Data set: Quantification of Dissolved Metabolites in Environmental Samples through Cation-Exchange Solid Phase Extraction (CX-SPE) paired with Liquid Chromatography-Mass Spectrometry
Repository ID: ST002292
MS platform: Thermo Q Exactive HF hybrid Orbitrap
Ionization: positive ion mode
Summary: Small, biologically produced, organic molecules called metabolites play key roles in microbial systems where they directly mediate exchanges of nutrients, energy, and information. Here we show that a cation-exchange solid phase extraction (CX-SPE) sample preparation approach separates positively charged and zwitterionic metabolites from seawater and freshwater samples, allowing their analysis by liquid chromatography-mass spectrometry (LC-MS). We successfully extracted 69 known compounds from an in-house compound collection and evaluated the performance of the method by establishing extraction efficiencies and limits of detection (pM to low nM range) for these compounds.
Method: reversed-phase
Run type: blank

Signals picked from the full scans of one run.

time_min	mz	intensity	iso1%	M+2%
0.62	109.522	4.3e5	-	-
0.62	210.058	2.6e5	-	-
0.62	163.133	1.9e5	-	-
0.63	113.964	5.0e5	-	-
0.63	215.087	3.6e5	-	-
0.63	194.118	1.4e5	-	-
0.63	112.018	5.2e5	-	-
0.63	128.951	3.9e5	-	-
0.63	169.977	3.4e5	-	-
0.63	282.131	2.8e5	-	-
0.63	296.935	2.7e5	-	-
0.63	184.986	2.7e5	-	-
0.64	280.847	5.1e5	-	-
0.64	432.694	5.1e5	-	-
0.64	413.266	4.2e5	-	-
0.64	186.912	3.8e5	-	-
0.64	244.871	3.1e5	-	-
0.64	290.876	3.0e5	-	-
0.64	282.844	2.9e5	-	-
0.64	338.806	2.6e5	-	-
0.64	340.803	2.5e5	-	-
0.64	224.886	2.4e5	-	-
0.64	398.761	2.3e5	-	-
0.64	180.904	2.2e5	-	-
0.64	214.913	2.1e5	-	-
0.64	195.088	2.1e5	-	-
0.64	396.764	2.0e5	-	-
0.64	312.858	1.9e5	-	-
0.64	272.871	1.7e5	-	-
0.64	416.822	1.6e5	-	-
0.64	348.835	1.6e5	-	-
0.64	408.790	1.5e5	-	-
0.64	474.780	1.3e5	-	-
0.64	574.703	5.1e5	-	-
0.64	770.634	4.9e5	-	-
0.64	98.919	4.8e5	-	-
0.64	704.643	4.5e5	-	-
0.64	702.647	4.2e5	-	-
0.64	642.691	4.1e5	-	-
0.64	156.042	3.9e5	-	-
0.64	454.748	3.9e5	-	-
0.64	626.627	3.7e5	-	-
0.64	444.719	3.6e5	-	-
0.64	512.707	3.4e5	-	-
0.64	386.761	3.3e5	-	-
0.64	396.790	3.3e5	-	-
0.64	762.602	3.2e5	-	-
0.64	580.694	3.2e5	-	-
0.64	638.653	3.1e5	-	-
0.64	648.682	3.1e5	-	-
0.64	522.736	3.1e5	-	-
0.64	590.723	2.9e5	-	-
0.64	760.605	2.8e5	-	-
0.64	148.926	2.7e5	-	-
0.64	318.773	2.7e5	-	-
0.64	534.716	2.7e5	-	-
0.64	282.900	2.6e5	-	-
0.64	830.589	2.3e5	-	-
0.64	706.641	2.3e5	-	-
0.64	328.802	2.2e5	-	-
0.64	716.669	2.0e5	-	-
0.64	302.829	1.9e5	-	-
0.64	142.901	1.8e5	-	-
0.65	724.701	5.1e5	-	-
0.65	224.865	4.9e5	-	-
0.65	782.659	4.8e5	-	-
0.65	714.672	4.4e5	-	-
0.65	720.707	4.4e5	-	-
0.65	772.631	4.4e5	-	-
0.65	408.770	4.3e5	-	-
0.65	848.650	3.9e5	-	-
0.65	150.932	3.8e5	-	-
0.65	840.618	3.7e5	-	-
0.65	350.811	3.7e5	-	-
0.65	476.757	3.7e5	-	-
0.65	838.621	3.7e5	-	-
0.65	348.814	3.5e5	-	-
0.65	710.678	3.4e5	-	-
0.65	850.647	3.1e5	-	-
0.65	544.745	3.1e5	-	-
0.65	542.748	2.8e5	-	-
0.65	474.760	2.8e5	-	-
0.65	406.772	2.7e5	-	-
0.65	280.826	2.6e5	-	-
0.65	184.949	2.6e5	-	-
0.65	292.929	2.6e5	-	-
0.65	828.593	2.6e5	-	-
0.65	282.823	2.6e5	-	-
0.65	602.703	2.3e5	-	-
0.65	778.666	2.3e5	-	-
0.65	224.942	2.3e5	-	-
0.65	700.650	2.2e5	-	-
0.65	768.637	2.1e5	-	-
0.65	532.764	2.0e5	-	-
0.65	464.777	2.0e5	-	-
0.65	846.653	1.8e5	-	-
0.65	362.017	1.5e5	-	-
0.65	350.888	1.4e5	-	-
0.65	164.067	1.1e5	-	-
0.65	346.863	5.1e5	-	-
0.65	858.679	5.0e5	-	-
0.65	416.801	5.0e5	-	-
0.65	608.784	4.9e5	-	-
0.65	360.840	4.9e5	-	-
0.65	484.789	4.7e5	-	-
0.65	734.729	4.3e5	-	-
0.65	486.786	4.3e5	-	-
0.65	798.723	4.3e5	-	-
0.65	290.855	4.2e5	-	-
0.65	792.688	4.2e5	-	-
0.65	868.708	4.1e5	-	-
0.65	278.875	4.0e5	-	-
0.65	552.776	3.7e5	-	-
0.65	612.732	3.4e5	-	-
0.65	788.694	3.2e5	-	-
0.65	554.773	3.2e5	-	-
0.65	802.717	3.1e5	-	-
0.65	860.675	3.1e5	-	-
0.65	622.760	2.9e5	-	-
0.65	292.852	2.6e5	-	-
0.65	856.682	2.4e5	-	-
0.65	680.719	2.4e5	-	-
0.65	251.952	2.2e5	-	-
0.65	309.911	2.2e5	-	-
0.65	600.752	1.7e5	-	-
0.65	112.896	1.6e5	-	-
0.65	360.916	1.3e5	-	-
0.66	876.740	4.6e5	-	-
0.66	878.736	4.6e5	-	-
0.66	496.815	4.2e5	-	-
0.66	676.771	3.8e5	-	-
0.66	866.711	3.2e5	-	-
0.66	620.764	3.2e5	-	-
0.66	272.944	2.7e5	-	-
0.66	744.758	2.7e5	-	-
0.66	688.752	2.5e5	-	-
0.66	252.066	2.5e5	-	-
0.66	690.748	2.3e5	-	-
0.66	120.003	2.3e5	-	-
0.66	618.812	2.3e5	-	-
0.66	336.852	2.1e5	-	-
0.67	562.805	5.0e5	-	-
0.67	370.869	4.8e5	-	-
0.67	414.868	4.6e5	-	-
0.67	886.768	4.5e5	-	-
0.67	506.843	4.3e5	-	-
0.67	346.881	4.1e5	-	-
0.67	482.837	4.0e5	-	-
0.67	564.802	3.9e5	-	-
0.67	319.940	3.7e5	-	-
0.67	372.046	3.7e5	-	-
0.67	550.825	3.5e5	-	-
0.67	632.789	3.5e5	-	-
0.67	698.780	3.4e5	-	-
0.67	482.855	3.3e5	-	-
0.67	620.831	2.6e5	-	-
0.67	150.014	2.5e5	-	-
0.67	280.890	2.3e5	-	-
0.67	768.765	2.2e5	-	-
0.67	302.881	2.0e5	-	-
0.67	387.927	1.7e5	-	-
0.67	395.903	1.6e5	-	-
0.67	126.895	1.4e5	-	-
0.67	492.884	4.9e5	-	-
0.67	174.011	4.8e5	-	-
0.67	708.809	4.8e5	-	-
0.67	438.856	4.7e5	-	-
0.67	405.932	4.1e5	-	-
0.67	580.856	3.5e5	-	-
0.67	776.796	3.5e5	-	-
0.67	574.831	3.5e5	-	-
0.67	218.936	3.4e5	-	-
0.67	376.893	2.9e5	-	-
0.67	193.974	2.9e5	-	-
0.67	595.868	2.8e5	-	-
0.67	642.819	2.8e5	-	-
0.67	844.784	2.7e5	-	-
0.67	766.768	2.7e5	-	-
0.67	255.978	2.3e5	-	-
0.67	638.814	2.3e5	-	-
0.67	152.947	2.2e5	-	-
0.67	628.859	2.2e5	-	-
0.67	710.806	1.8e5	-	-
0.67	285.931	1.8e5	-	-
0.67	241.029	1.5e5	-	-
0.67	132.003	1.4e5	-	-
0.67	149.956	1.3e5	-	-
0.68	631.809	4.5e5	-	-
0.68	699.796	4.4e5	-	-
0.68	303.897	4.3e5	-	-
0.68	495.834	4.3e5	-	-
0.68	581.108	4.0e5	-	-
0.68	473.920	3.8e5	-	-
0.68	560.872	3.1e5	-	-
0.68	222.519	2.7e5	-	-
0.68	541.907	2.7e5	-	-
0.68	786.825	2.7e5	-	-
0.68	512.868	2.3e5	-	-
0.68	672.350	2.3e5	-	-
0.68	716.830	2.0e5	-	-
